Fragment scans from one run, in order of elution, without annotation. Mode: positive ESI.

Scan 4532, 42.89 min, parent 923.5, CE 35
423.4, 999
581.4, 801
725.2, 741
566.9, 492
599.3, 251
405.4, 243
742.9, 177
365.4, 77
585.1, 68
549.4, 52
441.2, 51
615.4, 44
905.4, 41
711.5, 39
760.7, 29
761.4, 25
363.5, 22

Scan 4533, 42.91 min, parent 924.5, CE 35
726.1, 999
582.3, 874
424.3, 773
423.4, 473
567.8, 340
743.9, 333
615.2, 261
712.4, 250
406.4, 248
600.4, 242
581.3, 240
906.4, 219
711.4, 180
762.1, 166
549.3, 145
853.5, 140
599.5, 130
848.4, 128
616.3, 127
863.7, 113
838.5, 113
586.0, 113

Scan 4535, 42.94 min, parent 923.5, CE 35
423.3, 999
725.2, 702
581.4, 700
567.1, 380
405.3, 229
599.3, 227
743.0, 205
615.3, 110
711.4, 96
549.2, 85
441.3, 79
761.3, 75
905.6, 67
585.1, 66
365.3, 55
566.3, 50
904.8, 35
269.3, 27
760.3, 27
887.3, 26
584.2, 26
626.5, 24

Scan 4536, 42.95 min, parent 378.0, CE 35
310.0, 999

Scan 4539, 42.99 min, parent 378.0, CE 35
309.9, 999

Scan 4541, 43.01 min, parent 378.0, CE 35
310.0, 999

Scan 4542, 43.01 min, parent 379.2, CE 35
311.0, 999
310.0, 315
361.2, 302
307.2, 184

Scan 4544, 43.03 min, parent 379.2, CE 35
311.0, 999
309.9, 262
361.2, 242
307.1, 156

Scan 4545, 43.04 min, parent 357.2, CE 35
339.1, 999
301.1, 42

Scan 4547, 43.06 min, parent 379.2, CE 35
311.0, 999
310.0, 308
361.1, 268
307.1, 164

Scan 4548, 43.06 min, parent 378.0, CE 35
310.0, 999

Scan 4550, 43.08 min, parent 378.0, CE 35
310.0, 999

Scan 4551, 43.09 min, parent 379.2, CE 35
311.0, 999
310.0, 265
361.2, 210
307.1, 115

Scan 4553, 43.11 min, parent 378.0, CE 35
310.0, 999

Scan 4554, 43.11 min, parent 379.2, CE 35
310.9, 999
310.0, 385
361.2, 158
307.1, 116

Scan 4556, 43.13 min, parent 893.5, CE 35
807.4, 999
875.5, 952
849.5, 723
551.3, 571
583.3, 419
765.4, 312
847.4, 299
806.6, 285
623.3, 242
695.5, 181
567.3, 167
565.3, 162
749.5, 160
549.4, 133
874.4, 133
721.5, 128
789.4, 126
611.3, 122
569.4, 115
791.5, 111
723.4, 103
846.3, 102

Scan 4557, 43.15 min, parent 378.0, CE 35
310.0, 999

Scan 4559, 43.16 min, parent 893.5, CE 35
875.5, 999
807.5, 912
849.5, 521
583.4, 501
551.4, 459
765.4, 376
847.5, 290
721.5, 244
806.5, 243
623.3, 235
567.4, 188
749.4, 188
791.4, 170
695.4, 162
874.7, 151
846.6, 148
565.3, 141
795.5, 138
705.4, 135
539.2, 123
777.6, 106
709.5, 102

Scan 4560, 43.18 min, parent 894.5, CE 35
808.5, 999
876.6, 778
850.6, 681
875.8, 353
583.4, 353
552.4, 336
807.6, 296
551.2, 265
848.4, 256
750.5, 242
778.5, 220
584.5, 202
447.6, 198
766.6, 189
624.4, 179
792.5, 169
796.5, 165
721.5, 162
722.5, 152
749.4, 151
568.4, 151
696.3, 147

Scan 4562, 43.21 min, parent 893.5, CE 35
807.4, 999
875.5, 802
721.4, 527
551.3, 325
765.5, 304
583.3, 300
849.7, 281
847.5, 265
749.5, 257
695.4, 185
874.6, 173
611.3, 166
777.5, 162
849.1, 157
795.3, 154
806.3, 140
761.5, 130
565.3, 126
567.4, 116
791.5, 108
735.4, 107
601.3, 107

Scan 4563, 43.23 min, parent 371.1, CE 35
315.1, 999

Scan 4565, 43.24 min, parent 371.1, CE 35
315.1, 999

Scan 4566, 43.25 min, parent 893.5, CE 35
721.5, 999
807.5, 844
875.5, 586
551.3, 274
765.4, 271
583.4, 251
847.5, 221
849.6, 157
695.4, 142
795.4, 124
791.4, 119
777.5, 117
749.4, 104
874.6, 98
567.4, 95
623.4, 94
723.5, 90
565.4, 90
569.4, 89
601.3, 87
805.3, 85
549.2, 74

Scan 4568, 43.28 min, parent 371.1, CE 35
315.1, 999

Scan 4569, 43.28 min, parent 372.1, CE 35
316.1, 999
315.1, 252

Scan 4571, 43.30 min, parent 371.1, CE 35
315.1, 999

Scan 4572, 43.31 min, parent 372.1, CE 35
316.1, 999
315.1, 255

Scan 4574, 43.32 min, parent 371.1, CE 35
315.1, 999

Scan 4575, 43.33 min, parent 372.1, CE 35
316.1, 999
315.1, 245
337.2, 21

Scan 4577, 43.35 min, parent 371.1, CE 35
315.1, 999

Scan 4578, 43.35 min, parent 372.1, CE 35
316.1, 999
315.2, 290
337.2, 49
355.0, 29

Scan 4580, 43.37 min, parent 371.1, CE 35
315.1, 999

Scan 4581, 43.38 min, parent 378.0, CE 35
310.0, 999

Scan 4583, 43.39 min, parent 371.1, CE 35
315.1, 999

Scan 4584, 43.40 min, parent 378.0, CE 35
310.0, 999

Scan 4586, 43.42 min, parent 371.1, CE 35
315.1, 999

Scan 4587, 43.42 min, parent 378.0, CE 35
310.0, 999

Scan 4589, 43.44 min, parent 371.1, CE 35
315.1, 999

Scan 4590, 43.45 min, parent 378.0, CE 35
310.0, 999

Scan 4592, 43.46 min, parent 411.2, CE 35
393.2, 999
337.1, 35
339.1, 27

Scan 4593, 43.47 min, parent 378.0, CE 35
310.0, 999

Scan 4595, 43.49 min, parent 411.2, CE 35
393.2, 999
337.1, 34
339.1, 28

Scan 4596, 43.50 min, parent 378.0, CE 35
310.0, 999

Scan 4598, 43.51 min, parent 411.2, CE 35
393.2, 999
337.1, 38
339.0, 30

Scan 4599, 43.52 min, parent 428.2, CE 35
410.5, 999
382.3, 887
414.2, 704
400.1, 647
385.1, 591
401.1, 573
413.2, 568
399.3, 560
274.1, 411
411.3, 362
267.0, 355
393.5, 351
412.1, 285
387.2, 282
384.1, 266
362.0, 263
351.8, 257
396.2, 234
343.5, 213
357.1, 210
350.4, 205
392.4, 202

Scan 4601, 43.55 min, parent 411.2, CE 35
393.2, 999
337.1, 35
339.1, 27

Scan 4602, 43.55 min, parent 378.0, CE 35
310.0, 999

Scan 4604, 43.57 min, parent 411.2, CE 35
393.2, 999
337.2, 37
339.1, 31

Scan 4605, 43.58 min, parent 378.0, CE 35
310.0, 999

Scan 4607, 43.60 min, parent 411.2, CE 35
393.2, 999
337.1, 35
339.0, 28

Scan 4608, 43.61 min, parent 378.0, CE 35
310.0, 999

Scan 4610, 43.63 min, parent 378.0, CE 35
309.9, 999

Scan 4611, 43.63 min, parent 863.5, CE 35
569.3, 999
535.3, 926
793.4, 128
465.3, 48
536.3, 38
351.3, 35
765.5, 33
499.4, 30
701.5, 29
707.5, 28
570.4, 23
683.5, 21

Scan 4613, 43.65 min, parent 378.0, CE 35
310.0, 999

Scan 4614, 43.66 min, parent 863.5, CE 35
569.3, 999
535.3, 816
793.5, 115
465.3, 43
701.4, 31
499.3, 29
707.5, 26
570.5, 24
351.2, 23
765.4, 22
536.3, 22

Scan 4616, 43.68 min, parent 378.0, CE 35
310.0, 999

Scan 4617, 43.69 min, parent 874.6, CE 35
800.5, 999
743.9, 618
549.4, 282
565.5, 275
856.5, 240
786.6, 237
567.2, 159
852.2, 158
857.5, 153
583.4, 122
828.2, 117
792.1, 117
551.4, 111
855.7, 111
533.4, 109
548.3, 99
827.5, 97
830.7, 95
566.4, 90
729.6, 84
829.2, 74
745.5, 66

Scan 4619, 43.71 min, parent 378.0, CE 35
310.0, 999

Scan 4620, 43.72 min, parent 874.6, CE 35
744.1, 999
800.5, 819
549.4, 410
856.4, 393
801.1, 347
551.5, 342
852.3, 310
857.4, 292
730.4, 238
786.9, 211
567.4, 208
565.4, 198
583.4, 183
828.4, 134
547.2, 122
729.7, 117
533.4, 117
548.7, 113
786.0, 99
855.4, 92
791.3, 92
805.8, 92

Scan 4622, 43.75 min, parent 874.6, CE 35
800.5, 999
744.1, 742
565.3, 307
852.1, 222
549.4, 186
856.5, 174
786.7, 169
583.4, 144
857.4, 140
551.3, 136
533.2, 129
567.5, 121
730.3, 114
830.4, 83
855.4, 82
581.4, 69
838.6, 66
721.7, 60
550.6, 57
685.3, 51
831.7, 51
552.2, 50

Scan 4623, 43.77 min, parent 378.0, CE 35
310.0, 999

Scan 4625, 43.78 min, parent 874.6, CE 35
800.3, 999
801.0, 681
743.7, 573
549.4, 427
852.3, 396
551.5, 394
857.5, 329
565.3, 320
744.3, 306
856.6, 287
567.5, 258
583.4, 246
730.2, 204
786.5, 189
827.7, 186
830.1, 170
854.8, 163
855.7, 158
609.2, 129
707.5, 127
828.5, 124
791.6, 123

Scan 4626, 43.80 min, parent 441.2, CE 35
423.2, 999
431.9, 63
385.2, 24
365.2, 21
367.1, 21

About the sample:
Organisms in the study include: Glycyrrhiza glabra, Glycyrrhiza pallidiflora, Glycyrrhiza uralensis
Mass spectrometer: LTQ-FT (Thermo Fisher Scientific)
Sample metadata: isolate: KDRI2022_SE34_GP0001; organism: Glycyrrhiza pallidiflora; tissue: leaf
Project: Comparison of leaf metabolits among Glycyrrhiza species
